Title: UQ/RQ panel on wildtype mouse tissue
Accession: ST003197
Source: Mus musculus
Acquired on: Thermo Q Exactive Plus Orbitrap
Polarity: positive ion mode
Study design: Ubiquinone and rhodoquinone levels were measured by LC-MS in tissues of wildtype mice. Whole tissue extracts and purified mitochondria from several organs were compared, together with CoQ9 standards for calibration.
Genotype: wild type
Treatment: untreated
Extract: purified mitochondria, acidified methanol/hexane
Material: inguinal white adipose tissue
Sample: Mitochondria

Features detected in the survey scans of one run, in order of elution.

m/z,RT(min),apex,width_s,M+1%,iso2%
973.721,4.33,2.2e4,9,-,-
900.647,4.33,2.1e4,14,-,-
723.033,4.33,1.5e4,5,-,-
780.083,4.33,1.4e4,13,-,-
653.324,4.33,1.3e4,2,-,-
694.015,4.33,1.3e4,5,-,-
649.541,4.34,2.4e4,6,-,-
822.656,4.34,2.4e4,4,-,-
955.707,4.34,1.6e4,7,-,-
642.212,4.35,6.7e4,2,51,44
611.356,4.35,4.5e4,9,-,-
667.603,4.35,2.8e4,2,-,-
817.603,4.35,2.8e4,6,-,-
796.521,4.35,2.5e4,7,-,-
792.661,4.35,2.1e4,4,-,-
899.659,4.35,1.9e4,5,-,-
670.419,4.35,1.5e4,5,-,-
604.443,4.36,7.1e4,2,-,-
634.448,4.36,6.8e4,15,61,-
754.525,4.36,5.8e4,4,-,-
773.447,4.36,5.2e4,15,-,-
602.430,4.36,4.5e4,4,-,-
774.582,4.36,4.0e4,7,-,-
883.676,4.36,3.8e4,11,-,-
626.502,4.36,3.8e4,3,61,-
739.490,4.36,2.5e4,4,-,-
924.766,4.36,2.4e4,6,-,-
751.056,4.36,2.2e4,6,-,-
792.542,4.36,2.1e4,5,-,-
957.713,4.36,2.0e4,2,-,-
969.723,4.36,1.9e4,3,-,-
606.529,4.37,2.9e4,7,-,-
687.566,4.37,2.8e4,4,-,-
683.437,4.37,2.4e4,4,-,-
809.101,4.37,2.0e4,7,-,-
877.597,4.37,1.9e4,2,-,-
613.372,4.37,1.7e4,2,-,-
949.661,4.37,1.5e4,6,-,-
659.521,4.38,5.7e4,3,-,-
733.417,4.38,3.6e4,2,-,-
904.631,4.38,3.6e4,4,-,-
905.643,4.38,3.4e4,10,-,-
612.165,4.38,2.8e4,3,-,-
650.430,4.38,2.7e4,3,-,-
866.154,4.38,2.4e4,6,-,-
734.547,4.38,2.2e4,2,-,-
901.666,4.38,2.1e4,4,-,-
669.527,4.38,1.9e4,3,-,-
974.737,4.38,1.8e4,4,-,-
630.620,4.38,1.8e4,25,-,-
872.643,4.38,1.8e4,4,-,-
953.740,4.38,1.7e4,5,-,-
805.587,4.38,1.6e4,4,-,-
900.808,4.38,1.6e4,8,-,-
991.738,4.38,1.5e4,5,-,-
737.502,4.38,1.5e4,3,-,-
684.545,4.39,5.7e4,8,-,-
743.590,4.39,2.9e4,5,-,-
994.750,4.39,1.5e4,4,-,-
874.786,4.39,1.3e4,4,-,-
636.561,4.40,5.1e4,6,-,-
685.549,4.40,4.5e4,5,-,-
654.567,4.40,3.1e4,5,-,-
660.500,4.40,2.9e4,6,-,-
664.571,4.40,2.8e4,4,-,-
639.583,4.40,2.5e4,9,-,-
810.666,4.41,5.2e4,5,58,-
775.580,4.41,3.5e4,7,-,-
676.524,4.41,2.8e4,5,-,-
972.732,4.41,2.0e4,3,-,-
665.584,4.41,1.7e4,7,-,-
894.175,4.42,6.1e4,5,27,-
922.713,4.42,5.9e4,5,-,-
622.552,4.42,3.7e4,4,-,-
796.658,4.42,3.6e4,6,-,-
937.729,4.42,3.3e4,13,-,-
828.622,4.42,3.2e4,9,-,-
708.617,4.42,3.0e4,6,-,-
695.595,4.42,2.9e4,4,-,-
940.751,4.42,2.7e4,5,-,-
723.636,4.42,2.6e4,6,-,-
621.549,4.42,2.6e4,7,-,-
880.750,4.42,2.6e4,4,-,-
619.421,4.42,2.0e4,5,-,-
626.370,4.42,1.8e4,5,-,-
627.522,4.42,1.7e4,2,-,-
683.426,4.42,1.5e4,4,-,-
635.553,4.42,1.4e4,4,-,-
802.608,4.43,4.8e4,4,65,-
731.602,4.43,4.6e4,4,-,-
886.618,4.43,4.2e4,2,-,-
683.543,4.43,3.9e4,3,-,-
885.686,4.43,3.6e4,16,-,-
852.696,4.43,3.5e4,8,66,-
715.575,4.43,3.3e4,5,-,-
673.548,4.43,3.3e4,4,-,-
830.643,4.43,3.1e4,4,-,-
839.692,4.43,3.0e4,5,-,-
793.526,4.43,3.0e4,3,-,-
842.664,4.43,3.0e4,6,-,-
888.650,4.43,2.8e4,4,-,-
848.640,4.43,2.7e4,8,-,-
781.651,4.43,2.4e4,5,-,-
716.549,4.44,6.1e4,15,-,-
766.508,4.44,5.7e4,6,-,-
911.709,4.44,4.6e4,12,-,-
780.669,4.44,4.6e4,5,-,-
868.707,4.44,4.5e4,8,-,-
910.706,4.44,4.2e4,4,-,-
742.577,4.44,4.2e4,5,-,-
781.525,4.44,3.6e4,4,-,-
841.685,4.44,3.5e4,6,-,-
789.600,4.44,3.4e4,8,-,-
952.743,4.44,3.3e4,6,-,-
700.418,4.44,3.0e4,6,-,-
923.196,4.44,3.0e4,5,-,-
797.651,4.44,2.7e4,7,-,-
932.679,4.44,2.5e4,7,-,-
983.730,4.44,2.2e4,14,-,-
699.042,4.44,2.1e4,6,-,-
765.643,4.44,1.7e4,6,-,-
851.564,4.44,1.7e4,6,-,-
677.030,4.44,1.5e4,7,-,-
604.533,4.45,4.8e4,7,-,-
939.715,4.45,4.2e4,4,-,-
951.716,4.45,3.9e4,2,-,-
751.523,4.45,3.8e4,6,-,-
965.715,4.45,3.8e4,5,-,-
669.416,4.45,3.7e4,4,-,-
701.558,4.45,3.6e4,4,-,-
961.750,4.45,3.6e4,6,-,-
840.689,4.45,3.2e4,5,-,-
879.574,4.45,2.5e4,6,-,-
964.733,4.45,2.5e4,5,-,-
795.667,4.45,2.3e4,4,-,-
963.728,4.45,2.2e4,4,-,-
668.528,4.45,1.9e4,2,-,-
977.734,4.45,1.7e4,6,-,-
952.215,4.45,1.5e4,5,-,-
690.037,4.45,1.3e4,5,-,-
736.631,4.46,5.0e4,7,48,-
645.508,4.46,4.9e4,9,-,-
753.497,4.46,4.4e4,5,-,-
773.589,4.46,3.5e4,6,-,-
813.631,4.46,3.2e4,6,-,-
735.518,4.46,2.5e4,8,-,-
944.724,4.46,2.3e4,3,-,-
818.470,4.46,1.5e4,7,-,-
982.743,4.46,1.4e4,7,-,-
655.019,4.47,1.7e4,6,-,-
632.996,4.47,1.5e4,4,-,-
924.755,4.48,4.0e4,5,-,-
643.370,4.48,2.2e4,23,-,-
864.700,4.49,6.5e4,2,73,-
631.560,4.49,4.0e4,4,-,-
674.506,4.49,3.8e4,5,-,-
650.583,4.49,3.5e4,4,-,-
664.584,4.49,3.4e4,4,-,-
679.599,4.49,2.8e4,4,-,-
976.748,4.49,2.2e4,6,-,-
713.061,4.49,1.7e4,4,-,-
716.233,4.50,5.5e4,2,-,-
918.715,4.50,4.0e4,4,-,-
718.231,4.50,3.6e4,2,-,-
871.696,4.50,3.0e4,10,-,-
796.543,4.50,2.4e4,2,-,-
947.709,4.50,2.1e4,6,-,-
733.407,4.51,4.0e4,3,40,-
677.597,4.51,1.9e4,7,-,-
709.630,4.51,1.7e4,4,-,-
820.712,4.52,4.7e4,6,48,-
627.559,4.52,1.8e4,7,-,-
913.718,4.53,6.9e4,10,-,-
766.658,4.53,6.2e4,12,-,-
755.613,4.53,5.8e4,3,-,-
710.628,4.53,5.6e4,5,-,-
669.550,4.53,5.1e4,3,-,-
670.547,4.53,4.7e4,5,-,-
982.757,4.53,4.4e4,4,-,-
667.530,4.53,4.1e4,4,-,-
809.561,4.53,4.0e4,5,-,-
985.718,4.53,3.8e4,5,-,-
620.543,4.53,3.7e4,8,-,-
848.624,4.53,3.5e4,6,-,-
989.736,4.53,3.2e4,6,-,-
998.785,4.53,2.6e4,4,-,-
793.562,4.53,2.2e4,3,-,-
686.185,4.53,2.2e4,4,70,47
765.515,4.53,2.0e4,10,-,-
647.578,4.53,1.5e4,4,-,-
871.711,4.54,7.2e4,5,-,-
606.380,4.54,7.1e4,2,-,-
928.728,4.54,7.1e4,5,81,68
971.775,4.54,7.0e4,6,85,-
801.645,4.54,7.0e4,6,-,-
900.790,4.54,6.8e4,2,-,-
740.618,4.54,6.8e4,4,59,-
761.590,4.54,6.7e4,6,-,-
927.717,4.54,6.6e4,6,-,-
812.507,4.54,6.5e4,4,-,-
907.680,4.54,6.3e4,7,-,-
776.652,4.54,6.2e4,4,-,-
717.552,4.54,6.1e4,6,-,-
874.618,4.54,6.0e4,2,-,-
946.758,4.54,6.0e4,4,-,-
628.497,4.54,6.0e4,6,-,-
885.694,4.54,5.8e4,20,-,-
864.677,4.54,5.7e4,2,-,-
990.743,4.54,5.7e4,6,85,-
741.600,4.54,5.6e4,7,-,-
976.760,4.54,5.5e4,2,-,-
662.570,4.54,5.5e4,4,-,-
734.573,4.54,5.4e4,5,-,-
975.756,4.54,5.2e4,3,-,-
880.729,4.54,5.1e4,6,-,-
949.726,4.54,5.0e4,5,-,-
651.546,4.54,4.6e4,3,-,-
996.797,4.54,4.4e4,4,-,-
863.631,4.54,4.4e4,4,-,-
980.774,4.54,4.4e4,6,-,-
994.756,4.54,4.1e4,4,-,-
625.582,4.54,4.1e4,6,-,-
767.650,4.54,3.5e4,6,-,-
668.624,4.54,2.9e4,5,-,-
807.698,4.54,2.8e4,4,-,-
777.670,4.54,2.8e4,4,-,-
723.634,4.54,2.8e4,3,-,-
619.547,4.54,2.4e4,6,-,-
683.429,4.54,2.2e4,2,-,-
678.591,4.55,6.7e4,9,-,-
699.598,4.55,5.5e4,4,-,-
780.659,4.55,5.3e4,3,-,-
747.608,4.55,5.2e4,4,-,-
828.653,4.55,4.9e4,6,-,-
958.739,4.55,4.7e4,6,-,-
902.662,4.55,4.6e4,7,-,-
736.649,4.55,4.5e4,6,-,-
753.658,4.55,4.4e4,4,-,-
671.574,4.55,4.3e4,11,-,-
809.688,4.55,3.9e4,7,-,-
625.597,4.55,2.9e4,7,-,-
749.645,4.55,2.0e4,6,-,-
823.574,4.55,2.0e4,4,-,-
997.775,4.55,1.9e4,9,-,-
640.590,4.56,4.0e4,7,-,-
765.676,4.56,3.8e4,8,-,-
711.440,4.56,3.5e4,4,-,-
834.722,4.57,5.1e4,4,43,-
708.632,4.57,4.5e4,3,-,-
978.785,4.57,4.1e4,6,-,-
718.415,4.57,1.6e4,2,-,-
732.633,4.58,4.5e4,4,-,-
600.459,4.58,4.4e4,2,-,-
650.607,4.58,4.4e4,7,-,-
629.482,4.58,3.5e4,6,-,-
649.587,4.58,2.4e4,3,-,-
691.038,4.58,1.7e4,3,-,-
622.580,4.59,5.5e4,12,-,-
735.519,4.59,5.0e4,6,-,-
743.615,4.59,3.9e4,6,-,-
744.593,4.59,3.8e4,5,-,-
609.308,4.59,3.7e4,3,-,-
607.576,4.59,3.0e4,3,-,-
618.339,4.59,2.5e4,2,-,-
849.601,4.59,2.2e4,4,-,-
619.336,4.59,1.7e4,3,-,-
908.734,4.60,7.0e4,5,-,-
806.663,4.60,6.2e4,10,-,-
723.607,4.60,4.7e4,3,-,-
666.613,4.60,4.2e4,10,-,-
755.623,4.60,3.8e4,5,-,-
781.649,4.60,3.6e4,3,-,-
682.603,4.60,2.6e4,2,-,-
762.662,4.60,2.3e4,3,-,-
627.459,4.60,2.0e4,6,-,-
749.627,4.60,1.8e4,3,-,-
869.722,4.61,6.9e4,7,-,-
712.589,4.61,3.6e4,4,-,-
630.570,4.61,3.6e4,4,-,-
651.611,4.61,2.4e4,6,-,-
862.739,4.61,2.4e4,3,-,-
868.741,4.62,6.6e4,5,-,-
938.745,4.62,6.1e4,4,-,-
900.723,4.62,5.6e4,6,-,-
904.708,4.62,5.3e4,6,-,-
790.670,4.62,4.0e4,6,-,-
746.413,4.62,3.0e4,3,-,-
668.614,4.62,2.8e4,4,-,-
903.665,4.63,7.3e4,2,-,-
877.708,4.63,6.7e4,4,-,-
878.699,4.63,6.2e4,4,-,-
852.696,4.63,6.1e4,3,-,-
621.974,4.63,4.0e4,2,36,-
647.990,4.63,3.8e4,2,52,-
632.474,4.63,3.4e4,4,-,-
982.744,4.63,3.2e4,4,-,-
689.613,4.63,2.9e4,5,-,-
634.982,4.64,7.2e4,2,-,-
740.647,4.64,7.1e4,2,-,-
818.603,4.64,7.1e4,3,-,-
863.617,4.64,6.8e4,6,-,-
926.763,4.64,6.6e4,6,-,-
846.667,4.64,6.0e4,4,-,-
615.580,4.64,5.7e4,4,-,-
955.714,4.64,5.3e4,4,-,-
829.659,4.64,5.2e4,6,-,-
978.769,4.64,4.9e4,4,-,-
970.752,4.64,4.9e4,4,-,-
730.577,4.64,4.5e4,2,-,-
981.727,4.64,4.5e4,4,-,-
992.738,4.64,4.0e4,3,-,-
914.724,4.64,4.0e4,5,-,-
717.519,4.64,3.9e4,3,-,-
756.641,4.64,3.6e4,4,-,-
655.492,4.64,2.8e4,4,-,-
987.715,4.64,2.8e4,3,-,-
957.709,4.65,6.2e4,4,-,-
783.639,4.65,5.6e4,7,64,-
929.714,4.65,5.1e4,3,-,-
948.751,4.65,4.8e4,4,-,-
825.639,4.65,4.5e4,5,-,-
831.617,4.65,3.9e4,6,-,-
655.379,4.65,1.6e4,6,-,-
619.428,4.65,1.5e4,12,-,-
796.536,4.66,6.7e4,2,-,-
835.582,4.66,6.6e4,4,-,-
844.646,4.66,6.1e4,2,-,-
642.371,4.66,6.0e4,9,42,-
953.744,4.66,5.3e4,6,-,-
613.608,4.66,3.5e4,4,-,-
766.533,4.67,7.1e4,10,-,-
980.789,4.68,6.7e4,10,-,-
946.742,4.68,5.3e4,8,-,-
765.378,4.69,6.1e4,5,-,-
850.378,4.69,5.9e4,5,-,-
664.955,4.69,4.3e4,3,-,-
677.612,4.69,2.6e4,4,-,-
897.707,4.70,6.9e4,3,-,-
606.383,4.70,6.3e4,3,-,-
816.646,4.70,5.5e4,6,-,-
712.532,4.70,4.7e4,5,-,-
710.386,4.70,4.5e4,4,-,-
800.373,4.71,6.2e4,5,-,-
734.646,4.71,5.9e4,8,74,-
608.292,4.71,5.1e4,5,-,-
959.715,4.71,5.0e4,3,-,-
669.413,4.71,3.8e4,9,-,-
811.350,4.72,5.9e4,6,-,-
841.509,4.72,5.6e4,5,-,-
600.468,4.73,4.2e4,11,-,-
659.603,4.74,3.1e4,5,-,-
983.736,4.75,6.5e4,5,-,-
871.688,4.75,6.5e4,5,-,-
600.560,4.75,5.7e4,3,-,-
611.462,4.75,3.8e4,4,-,-
929.747,4.76,7.3e4,7,-,-
872.691,4.76,6.3e4,4,-,-
949.696,4.76,6.3e4,3,-,-
946.748,4.76,6.1e4,12,-,-
614.481,4.76,5.7e4,8,-,-
813.623,4.76,5.7e4,2,-,-
734.531,4.76,4.8e4,4,-,-
979.786,4.76,3.8e4,2,-,-
971.758,4.76,3.4e4,5,-,-
699.598,4.76,3.3e4,4,-,-
993.757,4.76,2.4e4,3,-,-
693.652,4.76,2.1e4,5,-,-
952.761,4.77,7.3e4,4,-,-
844.696,4.77,6.6e4,4,-,-
749.515,4.77,6.3e4,7,-,-
984.754,4.77,6.3e4,5,86,-
750.630,4.77,5.3e4,3,-,-
781.577,4.77,5.1e4,6,-,-
605.519,4.77,5.0e4,3,-,-
758.641,4.77,4.4e4,4,-,-
631.572,4.77,4.3e4,7,-,-
716.639,4.77,4.3e4,3,58,-
722.659,4.77,4.2e4,16,-,-
694.631,4.77,3.6e4,5,-,-
689.519,4.77,3.2e4,4,68,-
639.486,4.77,3.1e4,3,-,-
746.547,4.77,3.1e4,4,-,-
990.712,4.77,3.1e4,4,-,-
720.649,4.77,2.8e4,5,-,-
665.640,4.77,2.1e4,9,-,-
713.441,4.77,1.4e4,4,-,-
724.615,4.78,7.2e4,4,38,-
615.581,4.78,7.2e4,9,57,-
845.647,4.78,7.0e4,4,-,-
735.543,4.78,6.8e4,5,-,-
638.571,4.78,6.5e4,3,-,-
827.630,4.78,6.0e4,7,-,-
617.506,4.78,5.4e4,5,-,-
950.743,4.78,5.2e4,4,-,-
801.631,4.78,4.8e4,4,-,-
800.638,4.78,4.4e4,8,-,-
650.618,4.78,3.8e4,15,-,-
685.541,4.78,3.7e4,4,-,-
766.657,4.78,3.6e4,3,-,-
689.527,4.78,3.5e4,5,62,-
